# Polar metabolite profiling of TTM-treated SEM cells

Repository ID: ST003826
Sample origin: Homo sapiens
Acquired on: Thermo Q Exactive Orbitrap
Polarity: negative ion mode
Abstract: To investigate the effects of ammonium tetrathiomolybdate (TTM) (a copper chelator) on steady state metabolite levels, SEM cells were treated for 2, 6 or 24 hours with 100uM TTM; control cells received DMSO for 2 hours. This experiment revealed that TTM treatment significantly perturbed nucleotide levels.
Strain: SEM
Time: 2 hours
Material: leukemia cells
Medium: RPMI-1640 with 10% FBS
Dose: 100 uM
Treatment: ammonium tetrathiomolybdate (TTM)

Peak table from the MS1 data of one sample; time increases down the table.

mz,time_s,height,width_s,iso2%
221.030,532,1.4e6,20,-
171.041,532,6.4e5,13,-
292.038,532,3.1e5,12,-
163.113,532,2.8e5,25,-
257.981,533,3.4e6,5,-
135.025,533,1.5e6,7,-
195.810,533,1.0e6,8,-
293.068,533,5.8e5,24,-
199.804,533,5.3e5,7,-
237.003,533,4.8e5,10,-
368.088,533,4.7e5,24,-
371.028,533,3.7e5,12,-
126.019,533,3.5e5,18,-
163.908,533,3.5e5,29,-
119.035,533,3.1e5,30,-
405.067,533,2.8e5,8,-
159.066,533,2.2e5,7,-
83.014,533,2.1e5,14,-
334.076,534,3.2e6,80,-
269.014,534,1.5e6,28,-
411.094,534,1.3e6,33,-
166.054,534,1.1e6,50,-
333.067,534,9.4e5,52,-
383.082,534,5.6e5,16,-
243.017,534,5.1e5,9,-
128.010,534,2.9e5,31,-
191.056,534,2.6e5,15,-
346.055,536,1.8e6,12,-
369.084,536,1.5e6,23,-
253.056,536,1.1e6,38,-
101.061,536,4.8e5,55,-
828.150,536,3.3e5,10,-
268.017,536,3.2e5,30,-
146.024,536,2.9e5,7,-
363.995,536,2.7e5,17,-
339.052,537,7.8e5,13,-
143.035,537,6.6e5,31,-
251.077,537,3.9e5,18,-
541.055,537,3.9e5,10,-
381.067,537,3.5e5,13,-
96.009,537,3.0e5,10,-
224.056,537,2.9e5,33,-
200.997,537,2.4e5,13,-
360.094,537,2.4e5,9,-
662.102,538,3.3e6,15,-
153.019,538,1.0e6,63,-
232.082,538,2.9e5,9,-
157.087,539,4.3e5,37,-
86.025,539,2.5e5,10,-
225.040,539,2.5e5,8,-
151.040,539,2.2e5,9,-
540.052,540,1.6e6,14,-
312.036,540,6.7e5,15,-
787.118,540,4.3e5,5,-
390.084,540,4.0e5,9,-
496.033,540,2.2e5,8,-
478.067,541,3.5e5,17,-
383.094,541,3.4e5,8,-
192.030,541,2.5e5,6,-
118.051,543,2.6e6,16,-
418.067,543,7.8e5,14,-
342.062,543,7.7e5,9,-
271.003,543,7.7e5,15,-
129.055,543,6.4e5,62,-
227.023,543,5.5e5,10,-
438.077,543,4.2e5,27,-
130.998,543,3.2e5,31,-
268.046,543,2.4e5,5,-
391.079,544,1.1e6,9,-
283.066,544,7.5e5,17,-
111.020,544,4.4e5,10,-
587.109,544,2.8e5,12,-
121.040,544,2.3e5,10,-
381.084,545,2.6e6,29,-
165.019,545,2.2e6,14,-
127.051,545,2.1e6,14,-
456.086,545,1.9e6,16,-
466.088,545,1.6e6,18,-
363.093,545,9.0e5,33,-
300.072,545,8.6e5,14,-
397.079,545,7.9e5,9,-
354.104,545,4.6e5,14,-
240.014,545,4.6e5,12,-
201.981,545,4.4e5,132,-
178.035,545,4.2e5,22,-
125.006,545,3.4e5,6,-
178.992,545,3.3e5,39,-
509.094,545,2.4e5,7,-
278.088,545,2.2e5,21,-
173.045,546,1.3e6,29,-
368.072,546,3.6e5,16,-
427.089,546,2.5e5,12,-
419.063,547,3.0e6,16,-
437.074,547,2.7e6,28,-
295.885,547,1.8e6,22,-
307.988,547,1.5e6,5,-
197.808,547,1.3e6,7,-
132.868,547,1.2e6,30,-
341.018,547,1.1e6,8,-
409.078,547,1.1e6,18,-
308.981,547,1.0e6,9,-
363.037,547,1.0e6,14,-
276.987,547,9.8e5,8,-
421.079,547,9.4e5,21,-
195.810,547,8.8e5,10,-
391.068,547,8.3e5,14,-
436.077,547,7.3e5,30,-
96.977,547,5.4e5,130,-
260.992,547,4.5e5,14,-
247.093,547,3.6e5,15,-
493.063,547,2.6e5,16,-
239.003,547,2.1e5,8,-
163.073,548,2.7e5,23,-
155.046,548,2.3e5,15,-
352.068,548,2.0e5,9,-
367.069,549,2.4e6,17,-
325.058,549,2.2e6,20,-
496.097,549,3.9e5,8,-
394.069,549,3.0e5,16,-
345.082,549,2.3e5,10,-
184.025,551,2.6e6,54,-
497.095,551,1.2e6,12,-
136.040,551,6.4e5,35,-
210.040,551,5.2e5,47,-
166.051,551,5.1e5,15,-
151.024,551,4.7e5,27,-
333.027,551,3.5e5,20,-
201.059,551,3.4e5,14,-
374.090,551,3.3e5,7,-
375.074,551,3.3e5,22,-
85.999,551,3.2e5,29,-
253.035,551,3.0e5,16,-
113.035,552,1.4e6,18,-
259.984,552,9.9e5,10,-
407.063,552,6.8e5,20,-
323.042,552,4.2e5,35,-
325.067,552,2.2e5,7,-
350.975,553,1.3e6,6,-
396.970,553,1.1e6,56,-
114.019,553,8.2e5,15,-
190.072,553,7.0e5,28,-
349.059,553,5.1e5,33,-
135.035,553,3.8e5,9,-
159.066,553,2.4e5,10,-
261.072,554,2.7e6,14,-
152.035,554,1.4e6,17,-
186.004,554,5.3e5,15,-
100.985,554,3.0e5,27,-
403.051,554,2.7e5,5,-
99.045,554,2.6e5,10,-
208.025,554,2.4e5,22,-
427.035,554,2.3e5,7,-
118.004,554,2.2e5,10,-
458.039,555,2.1e5,12,-
242.067,555,2.1e5,12,-
169.014,556,2.1e6,32,-
439.090,556,8.2e5,24,-
255.050,556,7.4e5,12,-
293.032,556,4.8e5,35,-
86.025,556,2.9e5,22,-
535.025,556,2.7e5,10,-
154.947,556,2.1e5,10,-
297.882,558,1.2e6,22,-
411.104,558,9.9e5,36,-
246.033,558,5.6e5,15,-
435.058,558,4.7e5,27,-
237.124,558,4.6e5,130,-
299.880,558,2.9e5,17,-
495.079,558,2.8e5,13,-
453.087,558,2.6e5,6,-
95.980,559,7.4e5,127,-
275.021,559,4.0e5,23,-
191.056,559,2.8e5,16,-
193.007,559,1.9e5,6,-
166.054,560,1.2e6,109,-
180.030,560,6.8e5,22,-
324.093,560,2.7e5,16,-
363.996,560,2.5e5,12,-
76.970,561,1.1e6,121,-
426.954,561,2.7e5,9,-
288.083,562,4.1e5,13,-
135.945,562,2.5e5,15,-
393.103,563,9.2e5,33,-
348.056,563,6.0e5,16,-
278.040,563,2.5e5,8,-
295.047,564,8.8e5,33,-
562.055,566,4.9e5,12,-
460.960,567,2.6e6,8,-
305.032,567,9.3e5,31,-
421.098,567,5.3e5,21,-
260.077,567,4.3e5,36,-
420.095,567,4.2e5,15,-
184.978,567,3.4e5,9,-
199.024,568,3.5e6,53,-
273.061,568,1.6e6,15,-
185.986,568,1.4e6,13,-
288.072,568,7.9e5,32,-
146.038,568,7.6e5,10,-
417.067,568,6.3e5,40,-
397.025,568,5.9e5,30,-
